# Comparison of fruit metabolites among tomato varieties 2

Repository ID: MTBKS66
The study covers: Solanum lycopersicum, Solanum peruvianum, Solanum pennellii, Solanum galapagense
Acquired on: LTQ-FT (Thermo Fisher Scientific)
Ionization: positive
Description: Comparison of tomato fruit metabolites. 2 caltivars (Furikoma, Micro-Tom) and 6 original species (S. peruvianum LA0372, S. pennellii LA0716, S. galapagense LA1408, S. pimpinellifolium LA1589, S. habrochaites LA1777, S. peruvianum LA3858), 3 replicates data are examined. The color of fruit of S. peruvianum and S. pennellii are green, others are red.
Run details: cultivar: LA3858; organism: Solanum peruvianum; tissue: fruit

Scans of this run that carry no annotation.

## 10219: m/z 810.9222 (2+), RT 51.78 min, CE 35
{"mz": 308.1979, "int": 30}
{"mz": 666.0337, "int": 120}
{"mz": 680.0891, "int": 449}
{"mz": 680.9160, "int": 45}
{"mz": 722.6304, "int": 133}
{"mz": 727.7742, "int": 53}
{"mz": 736.5833, "int": 999}
{"mz": 737.4327, "int": 56}
{"mz": 788.1155, "int": 172}
{"mz": 793.2310, "int": 99}
{"mz": 994.3872, "int": 41}
{"mz": 1065.4587, "int": 77}
{"mz": 1066.5132, "int": 36}
{"mz": 1164.5181, "int": 170}
{"mz": 1165.5649, "int": 87}
{"mz": 1221.4893, "int": 69}
{"mz": 1222.5544, "int": 33}

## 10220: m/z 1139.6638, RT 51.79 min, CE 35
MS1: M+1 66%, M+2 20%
{"mz": 1010.5558, "int": 38}
{"mz": 1081.5593, "int": 999}
{"mz": 1082.5027, "int": 31}
{"mz": 1111.6104, "int": 35}
{"mz": 1121.6171, "int": 396}

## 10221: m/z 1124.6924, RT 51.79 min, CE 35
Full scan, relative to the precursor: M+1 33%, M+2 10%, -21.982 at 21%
{"mz": 994.4766, "int": 35}
{"mz": 995.5104, "int": 73}
{"mz": 1038.6111, "int": 41}
{"mz": 1065.6910, "int": 334}
{"mz": 1066.5811, "int": 999}
{"mz": 1067.6340, "int": 34}
{"mz": 1105.6930, "int": 77}
{"mz": 1106.6128, "int": 241}

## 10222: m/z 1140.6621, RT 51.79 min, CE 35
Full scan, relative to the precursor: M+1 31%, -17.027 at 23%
{"mz": 1010.5027, "int": 35}
{"mz": 1011.4829, "int": 38}
{"mz": 1054.5703, "int": 32}
{"mz": 1081.5482, "int": 850}
{"mz": 1082.5746, "int": 999}
{"mz": 1112.6726, "int": 37}
{"mz": 1121.6127, "int": 290}
{"mz": 1122.5752, "int": 387}

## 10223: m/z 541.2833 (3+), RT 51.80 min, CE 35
{"mz": 491.3873, "int": 130}
{"mz": 497.9752, "int": 45}
{"mz": 509.7894, "int": 99}
{"mz": 525.6478, "int": 43}
{"mz": 680.3922, "int": 33}
{"mz": 736.5792, "int": 999}
{"mz": 737.4036, "int": 34}

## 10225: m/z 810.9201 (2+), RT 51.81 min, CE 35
{"mz": 666.1408, "int": 127}
{"mz": 680.0872, "int": 439}
{"mz": 680.9073, "int": 43}
{"mz": 722.5688, "int": 125}
{"mz": 727.7037, "int": 64}
{"mz": 736.5590, "int": 999}
{"mz": 737.4317, "int": 111}
{"mz": 788.0505, "int": 186}
{"mz": 793.1506, "int": 65}
{"mz": 793.9035, "int": 30}
{"mz": 801.5903, "int": 40}
{"mz": 994.4363, "int": 36}
{"mz": 1065.4690, "int": 72}
{"mz": 1066.5354, "int": 33}
{"mz": 1164.5364, "int": 167}
{"mz": 1165.5387, "int": 72}
{"mz": 1221.4414, "int": 60}
{"mz": 1222.5063, "int": 45}

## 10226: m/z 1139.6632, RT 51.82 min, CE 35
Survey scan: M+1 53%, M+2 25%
{"mz": 1010.5646, "int": 49}
{"mz": 1081.5422, "int": 999}
{"mz": 1121.6013, "int": 392}

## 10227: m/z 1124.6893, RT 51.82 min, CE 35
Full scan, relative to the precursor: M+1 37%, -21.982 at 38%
{"mz": 994.5331, "int": 48}
{"mz": 995.5845, "int": 68}
{"mz": 1065.5822, "int": 597}
{"mz": 1066.6088, "int": 999}
{"mz": 1096.7101, "int": 38}
{"mz": 1105.6228, "int": 145}
{"mz": 1106.6292, "int": 247}

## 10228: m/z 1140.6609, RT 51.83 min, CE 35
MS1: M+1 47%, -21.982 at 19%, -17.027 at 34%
{"mz": 1011.5847, "int": 37}
{"mz": 1054.5205, "int": 34}
{"mz": 1081.5872, "int": 409}
{"mz": 1082.5830, "int": 999}
{"mz": 1121.7434, "int": 170}
{"mz": 1122.6199, "int": 359}

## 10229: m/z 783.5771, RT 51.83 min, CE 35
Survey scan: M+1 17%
{"mz": 489.4835, "int": 320}
{"mz": 502.3035, "int": 569}
{"mz": 503.3795, "int": 404}
{"mz": 520.4201, "int": 532}
{"mz": 521.5814, "int": 255}
{"mz": 553.6259, "int": 558}
{"mz": 559.3746, "int": 195}
{"mz": 575.4198, "int": 274}
{"mz": 600.5121, "int": 259}
{"mz": 655.3849, "int": 359}
{"mz": 671.3594, "int": 306}
{"mz": 690.9705, "int": 524}
{"mz": 708.4866, "int": 364}
{"mz": 724.4120, "int": 999}
{"mz": 736.8134, "int": 305}
{"mz": 740.9235, "int": 170}
{"mz": 743.4322, "int": 205}
{"mz": 765.6556, "int": 895}

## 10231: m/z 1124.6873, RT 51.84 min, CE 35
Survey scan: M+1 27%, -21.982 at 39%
{"mz": 995.6829, "int": 69}
{"mz": 1038.6538, "int": 41}
{"mz": 1065.7170, "int": 264}
{"mz": 1066.5900, "int": 999}
{"mz": 1067.6504, "int": 34}
{"mz": 1096.7122, "int": 36}
{"mz": 1106.0714, "int": 99}
{"mz": 1106.7090, "int": 215}

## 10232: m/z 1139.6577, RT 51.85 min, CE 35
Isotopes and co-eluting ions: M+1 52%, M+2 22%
{"mz": 1010.4952, "int": 48}
{"mz": 1081.5945, "int": 999}
{"mz": 1121.5544, "int": 366}
